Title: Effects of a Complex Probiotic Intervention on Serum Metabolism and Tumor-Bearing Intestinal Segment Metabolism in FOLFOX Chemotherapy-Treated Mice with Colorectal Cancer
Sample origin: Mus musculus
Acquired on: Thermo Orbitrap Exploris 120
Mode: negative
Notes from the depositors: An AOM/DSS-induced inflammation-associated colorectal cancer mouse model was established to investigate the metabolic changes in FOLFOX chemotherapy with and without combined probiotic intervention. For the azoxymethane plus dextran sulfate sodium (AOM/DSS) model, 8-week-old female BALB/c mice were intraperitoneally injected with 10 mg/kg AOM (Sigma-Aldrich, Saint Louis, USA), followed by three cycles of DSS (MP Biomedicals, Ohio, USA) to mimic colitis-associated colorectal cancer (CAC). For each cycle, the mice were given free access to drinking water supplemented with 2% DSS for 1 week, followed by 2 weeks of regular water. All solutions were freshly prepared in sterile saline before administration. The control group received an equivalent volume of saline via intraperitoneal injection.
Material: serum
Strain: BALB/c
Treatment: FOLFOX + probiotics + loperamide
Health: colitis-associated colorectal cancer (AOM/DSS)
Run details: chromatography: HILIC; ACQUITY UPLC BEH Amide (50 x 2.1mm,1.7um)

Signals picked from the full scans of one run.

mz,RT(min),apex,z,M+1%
784.334,1.25,3.1e5,-,-
840.663,1.25,3.1e5,-,-
927.007,1.25,3.0e5,-,-
499.655,1.25,2.9e5,-,-
834.675,1.25,2.8e5,-,-
875.335,1.25,2.6e5,-,-
926.342,1.25,2.5e5,-,-
1051.678,1.25,2.3e5,-,-
150.025,1.25,2.2e5,-,-
125.946,1.25,2.2e5,-,-
925.011,1.25,2.2e5,-,-
697.993,1.25,2.1e5,-,-
677.663,1.25,2.1e5,-,-
515.991,1.25,2.1e5,-,-
553.323,1.25,2.0e5,-,-
640.996,1.25,2.0e5,-,-
328.483,1.25,2.0e5,-,-
658.664,1.25,2.0e5,-,-
552.657,1.25,1.9e5,-,-
676.997,1.25,1.9e5,-,-
981.672,1.25,1.9e5,-,-
800.005,1.25,1.9e5,-,-
355.983,1.25,1.9e5,-,-
876.001,1.25,1.9e5,-,-
551.326,1.25,1.8e5,-,-
1017.009,1.25,1.7e5,-,-
1037.007,1.25,1.7e5,-,-
1053.676,1.25,1.6e5,-,-
326.087,1.25,1.6e5,-,-
642.994,1.25,1.5e5,-,-
1054.340,1.25,1.5e5,-,-
947.747,1.25,1.5e5,2,69
660.661,1.25,1.4e5,-,-
623.328,1.25,1.4e5,-,-
407.987,1.25,1.4e5,-,-
839.658,1.25,1.3e5,-,-
106.922,1.25,1.3e5,-,-
804.664,1.25,1.2e5,-,-
460.991,1.25,1.2e5,-,-
588.659,1.25,1.2e5,-,-
518.654,1.25,1.2e5,-,-
248.979,1.25,1.1e5,-,-
1078.761,1.25,1.1e5,-,-
1055.665,1.25,8.7e4,-,-
1014.013,1.26,3.8e5,1,51
144.969,1.26,3.2e5,-,-
498.989,1.26,3.0e5,-,-
517.988,1.26,2.2e5,-,-
786.997,1.26,2.1e5,-,-
356.981,1.26,2.0e5,-,-
516.657,1.26,1.7e5,-,-
942.677,1.26,1.7e5,-,-
623.994,1.26,1.7e5,-,-
553.989,1.26,1.7e5,-,-
642.327,1.26,1.6e5,-,-
819.004,1.26,1.5e5,-,-
639.664,1.26,1.5e5,-,-
587.993,1.26,1.5e5,-,-
1019.006,1.26,1.4e5,-,-
357.980,1.26,1.4e5,-,-
606.992,1.26,1.4e5,-,-
692.002,1.26,1.3e5,-,-
729.334,1.26,1.3e5,-,-
871.342,1.27,2.8e5,-,-
641.662,1.27,2.3e5,-,-
786.331,1.27,2.1e5,-,-
837.671,1.27,2.0e5,-,-
112.051,1.27,1.7e5,-,-
1009.763,1.27,1.7e5,-,-
799.339,1.27,1.5e5,-,-
500.986,1.27,1.3e5,-,-
819.670,1.27,1.3e5,-,-
893.003,1.27,1.1e5,-,-
217.011,1.27,1.0e5,-,-
1035.677,1.28,2.5e5,-,-
157.027,1.28,1.8e5,-,-
659.995,1.28,1.7e5,-,-
781.672,1.28,1.7e5,-,-
678.328,1.28,1.6e5,-,-
678.994,1.28,1.4e5,-,-
983.001,1.28,1.2e5,-,-
1024.017,1.28,1.2e5,-,-
489.489,1.28,1.1e5,-,-
1066.759,1.29,1.1e5,-,-
1107.512,1.29,9.8e4,-,-
1131.516,1.29,9.3e4,-,-
257.077,1.31,8.8e5,-,-
293.054,1.31,5.9e5,-,-
731.997,1.31,2.8e5,-,-
1106.013,1.31,2.5e5,-,-
123.949,1.31,2.3e5,-,-
840.996,1.31,1.9e5,3,85
1157.020,1.31,1.6e5,-,-
246.980,1.31,1.5e5,-,-
1146.765,1.31,1.5e5,-,-
1013.758,1.31,1.2e5,-,-
675.665,1.31,1.2e5,-,-
1018.008,1.32,3.6e5,-,-
1031.016,1.32,2.2e5,-,-
295.051,1.32,2.0e5,-,-
292.069,1.32,1.9e5,-,-
606.327,1.32,1.5e5,-,-
1091.269,1.32,1.1e5,-,-
980.676,1.33,5.3e5,-,-
1017.342,1.33,4.0e5,-,-
918.008,1.33,3.1e5,-,-
944.258,1.33,2.9e5,-,-
904.757,1.33,1.9e5,-,-
323.089,1.33,1.3e5,-,-
932.005,1.33,1.1e5,-,-
1051.346,1.34,6.4e5,-,-
1078.013,1.34,3.0e5,-,-
1054.675,1.34,2.8e5,-,-
1010.263,1.34,2.1e5,-,-
189.066,1.34,1.4e5,-,-
1132.515,1.34,1.3e5,-,-
515.286,1.34,1.0e5,-,-
1050.681,1.35,5.7e5,-,-
944.674,1.35,2.7e5,-,-
551.992,1.35,2.2e5,-,-
1020.006,1.35,1.7e5,-,-
1169.770,1.35,1.3e5,-,-
108.919,1.35,1.3e5,-,-
948.999,1.35,1.1e5,-,-
622.663,1.35,1.1e5,-,-
978.013,1.36,3.0e5,-,-
941.512,1.36,2.1e5,-,-
890.507,1.36,1.7e5,-,-
1080.511,1.36,1.7e5,-,-
1050.347,1.36,1.7e5,-,-
1047.353,1.36,1.2e5,-,-
728.002,1.36,1.1e5,-,-
837.505,1.37,4.5e5,-,-
930.759,1.37,2.8e5,-,-
1011.262,1.37,2.8e5,-,-
1171.269,1.37,2.1e5,-,-
1158.517,1.37,1.8e5,-,-
889.509,1.37,1.5e5,-,-
1030.350,1.37,1.2e5,-,-
1156.519,1.37,1.2e5,-,-
924.345,1.37,1.1e5,-,-
929.672,1.37,1.1e5,-,-
229.047,1.38,7.4e5,-,-
927.673,1.38,2.3e5,-,-
947.252,1.38,2.0e5,-,-
1065.762,1.38,1.6e5,-,-
640.330,1.38,1.6e5,-,-
676.332,1.38,1.5e5,-,-
1009.266,1.39,1.3e5,-,-
1170.270,1.39,1.3e5,-,-
928.761,1.39,1.2e5,-,-
231.045,1.40,2.8e5,-,-
1012.014,1.40,2.5e5,-,-
784.501,1.40,1.9e5,-,-
182.949,1.40,1.5e5,-,-
943.260,1.42,2.3e5,-,-
1144.268,1.42,1.5e5,-,-
782.005,1.42,1.2e5,-,-
1054.010,1.43,4.7e5,-,-
917.508,1.43,2.9e5,-,-
916.509,1.43,2.7e5,-,-
904.257,1.43,2.2e5,-,-
1172.766,1.43,2.1e5,-,-
1016.343,1.43,2.0e5,-,-
789.564,1.43,1.9e5,-,-
929.261,1.43,1.6e5,-,-
1092.265,1.43,1.6e5,-,-
1067.259,1.43,1.4e5,-,-
837.258,1.43,1.2e5,-,-
812.538,1.43,1.2e5,-,-
878.254,1.43,1.1e5,-,-
1048.684,1.44,3.0e5,-,-
945.341,1.44,2.4e5,-,-
1146.266,1.44,1.3e5,-,-
518.279,1.44,1.3e5,-,-
1174.265,1.44,1.2e5,-,-
1063.267,1.44,1.1e5,-,-
809.535,1.45,5.6e5,1,48
1035.010,1.45,3.2e5,-,-
983.338,1.45,2.5e5,-,-
730.499,1.45,2.2e5,-,-
903.259,1.45,1.7e5,2,148
838.746,1.45,1.5e5,-,-
795.596,1.45,1.4e5,-,-
947.338,1.45,1.2e5,-,-
313.237,1.45,1.2e5,-,-
587.993,1.45,1.2e5,-,-
1131.018,1.45,1.2e5,2,93
865.596,1.46,4.2e5,-,-
899.554,1.46,3.1e5,-,-
932.754,1.46,2.8e5,-,-
901.554,1.46,2.4e5,-,-
906.253,1.46,1.8e5,-,-
1052.512,1.46,1.8e5,1,70
821.002,1.46,1.5e5,-,-
1143.271,1.46,1.4e5,-,-
1078.263,1.46,1.2e5,-,-
163.039,1.46,1.2e5,-,-
1156.022,1.46,1.1e5,-,-
1107.513,1.46,1.1e5,-,-
1119.765,1.46,1.0e5,-,-
943.509,1.47,7.5e5,2,132
978.679,1.47,4.0e5,-,-
496.295,1.47,4.0e5,1,27
1033.014,1.47,3.7e5,-,-
1018.673,1.47,2.6e5,-,-
1010.760,1.47,2.4e5,-,-
460.318,1.47,2.3e5,-,-
1052.344,1.47,2.2e5,3,262
834.009,1.47,2.0e5,-,-
1103.019,1.47,1.9e5,-,-
1173.766,1.47,1.9e5,-,-
1063.763,1.47,1.8e5,2,93
913.514,1.47,1.2e5,-,-
126.995,1.47,1.2e5,-,-
1183.523,1.47,1.0e5,2,122
182.003,1.47,9.8e4,-,-
981.342,1.48,5.5e5,-,-
1015.345,1.48,5.0e5,-,-
979.344,1.48,4.7e5,-,-
1171.769,1.48,2.5e5,-,-
919.006,1.48,2.5e5,-,-
917.009,1.48,2.4e5,-,-
803.333,1.48,2.3e5,-,-
1015.677,1.48,2.0e5,-,-
943.343,1.48,1.8e5,-,-
1055.340,1.48,1.8e5,-,-
1186.520,1.48,1.6e5,-,-
820.336,1.48,1.5e5,-,-
837.566,1.49,1.2e6,1,52
945.007,1.49,9.8e5,-,-
980.010,1.49,5.9e5,-,-
1016.677,1.49,5.2e5,-,-
942.012,1.49,4.6e5,-,-
1051.014,1.49,3.5e5,-,-
1034.344,1.49,3.4e5,-,-
1013.348,1.49,3.0e5,-,-
915.521,1.49,2.5e5,-,-
785.666,1.49,2.4e5,-,-
1158.018,1.49,1.9e5,-,-
984.005,1.49,1.8e5,-,-
933.753,1.49,1.8e5,-,-
785.499,1.49,1.7e5,-,-
1185.019,1.49,1.7e5,1,89
963.009,1.49,1.3e5,-,-
873.663,1.49,1.3e5,-,-
1009.267,1.49,1.2e5,2,131
947.503,1.50,3.9e5,-,-
931.257,1.50,3.6e5,-,-
730.000,1.50,3.0e5,-,-
930.259,1.50,2.7e5,-,-
1076.016,1.50,2.4e5,-,-
1104.517,1.50,2.2e5,2,142
925.676,1.50,2.2e5,-,-
1049.017,1.50,2.1e5,3,215
766.666,1.50,2.0e5,-,-
941.014,1.50,1.5e5,-,-
1091.518,1.50,1.4e5,-,-
287.089,1.50,1.4e5,-,-
902.758,1.50,1.3e5,-,-
979.011,1.50,1.2e5,-,-
767.997,1.50,1.2e5,-,-
818.339,1.50,1.1e5,-,-
732.996,1.50,1.1e5,-,-
1011.012,1.50,8.9e4,-,-
140.010,1.52,1.1e6,-,-
1053.343,1.52,4.7e5,1,26
999.637,1.52,3.9e5,1,61
1005.684,1.52,3.3e5,1,56
872.006,1.52,3.1e5,-,-
918.504,1.52,3.0e5,-,-
351.056,1.52,2.5e5,-,-
1159.015,1.52,2.3e5,2,77
997.625,1.52,2.2e5,-,-
946.753,1.52,2.2e5,1,71
979.676,1.52,1.9e5,-,-
876.667,1.52,1.9e5,-,-
900.558,1.52,1.8e5,-,-
838.253,1.52,1.6e5,-,-
730.664,1.52,1.6e5,-,-
519.244,1.52,1.5e5,-,-
794.599,1.52,1.4e5,-,-
1172.020,1.52,1.4e5,-,-
1026.011,1.52,1.3e5,-,-
1037.675,1.52,1.3e5,-,-
494.279,1.52,1.2e5,-,-
158.033,1.53,1.7e6,-,-
1078.514,1.53,3.6e5,-,-
866.599,1.53,3.2e5,-,-
782.338,1.53,2.3e5,-,-
93.623,1.53,2.1e5,-,-
1065.263,1.53,2.0e5,1,72
301.042,1.53,1.6e5,-,-
1003.673,1.53,1.5e5,-,-
836.338,1.53,1.1e5,-,-
93.399,1.53,1.1e5,-,-
93.733,1.53,1.0e5,-,-
311.222,1.54,6.3e5,-,-
93.511,1.54,4.2e5,-,-
920.004,1.54,2.4e5,-,-
897.592,1.54,2.1e5,-,-
981.674,1.54,1.8e5,3,237
220.031,1.54,1.7e5,-,-
1145.766,1.54,1.6e5,-,-
931.006,1.54,1.6e5,-,-
1063.266,1.54,1.5e5,-,-
517.322,1.54,1.4e5,-,-
1132.013,1.54,1.2e5,2,88
898.543,1.54,1.1e5,-,-
1050.015,1.55,6.2e5,-,-
1014.681,1.55,4.8e5,-,-
1033.679,1.55,4.3e5,-,-
945.755,1.55,3.4e5,-,-
943.759,1.55,3.0e5,1,94
802.668,1.55,2.7e5,-,-
928.338,1.55,2.3e5,-,-
729.501,1.55,2.1e5,-,-
942.760,1.55,1.8e5,-,-
976.682,1.55,1.6e5,-,-
164.057,1.55,1.4e5,-,-
1090.767,1.55,1.3e5,2,107
906.754,1.55,1.2e5,-,-
874.666,1.56,4.8e5,-,-
1011.759,1.56,3.0e5,2,89
905.256,1.56,2.3e5,-,-
1064.764,1.56,1.9e5,-,-
93.287,1.56,1.9e5,-,-
731.331,1.56,1.6e5,-,-
803.999,1.56,1.6e5,-,-
865.641,1.56,1.5e5,-,-
1079.264,1.56,1.4e5,-,-
729.000,1.56,1.3e5,-,-
902.556,1.56,1.2e5,-,-
301.981,1.56,8.9e4,-,-
946.505,1.57,6.4e5,-,-
785.000,1.57,5.2e5,1,41
94.183,1.57,4.4e5,-,-
836.505,1.57,3.8e5,-,-
784.001,1.57,3.1e5,-,-
919.006,1.57,2.6e5,2,68
813.567,1.57,2.3e5,1,53
929.759,1.57,2.0e5,-,-
642.327,1.57,1.9e5,-,-
1103.519,1.57,1.8e5,2,129
1063.763,1.57,1.6e5,-,-
1186.019,1.57,1.6e5,-,-
1080.511,1.57,1.6e5,-,-
500.320,1.57,1.5e5,-,-
1131.019,1.57,1.2e5,-,-
1008.762,1.57,1.2e5,-,-
1025.012,1.57,1.2e5,-,-
305.053,1.58,4.0e5,-,-
1032.347,1.58,3.3e5,-,-
1077.016,1.58,2.8e5,-,-
659.330,1.58,2.3e5,-,-
892.004,1.58,2.0e5,2,84
472.276,1.58,1.8e5,-,-
470.279,1.58,1.8e5,-,-
795.637,1.58,1.5e5,-,-
307.050,1.58,1.4e5,-,-
1143.272,1.58,1.3e5,2,107
434.302,1.58,1.3e5,-,-
1053.009,1.59,3.7e5,-,-
905.598,1.59,3.1e5,1,56
94.294,1.59,2.4e5,-,-
905.754,1.59,2.2e5,-,-
498.323,1.59,1.9e5,-,-
497.657,1.59,1.6e5,-,-
782.004,1.59,1.6e5,-,-
897.539,1.59,1.6e5,-,-
94.070,1.59,1.6e5,-,-
982.338,1.59,1.6e5,3,205
677.662,1.59,1.5e5,-,-
1066.760,1.59,1.3e5,-,-
94.405,1.59,1.1e5,-,-
839.666,1.59,1.1e5,-,-
833.628,1.60,1.2e6,1,51
944.508,1.60,9.0e5,-,-
942.510,1.60,4.9e5,-,-
93.959,1.60,3.1e5,-,-
903.589,1.60,2.5e5,1,53
836.630,1.60,2.0e5,-,-
1144.768,1.60,2.0e5,-,-
731.498,1.60,1.9e5,-,-
1056.005,1.60,1.5e5,-,-
659.054,1.60,1.5e5,-,-
1184.520,1.60,1.5e5,-,-
923.573,1.60,1.5e5,-,-
1092.762,1.60,1.3e5,-,-
921.571,1.62,2.0e5,-,-
1170.771,1.62,1.7e5,-,-
869.673,1.62,1.4e5,-,-
1053.511,1.62,1.2e5,-,-
815.581,1.63,6.5e5,-,-
945.256,1.63,3.5e5,-,-
1079.013,1.63,2.7e5,1,71
835.008,1.63,2.3e5,-,-
813.484,1.63,1.6e5,-,-
782.505,1.63,1.3e5,-,-
696.661,1.64,3.4e5,-,-
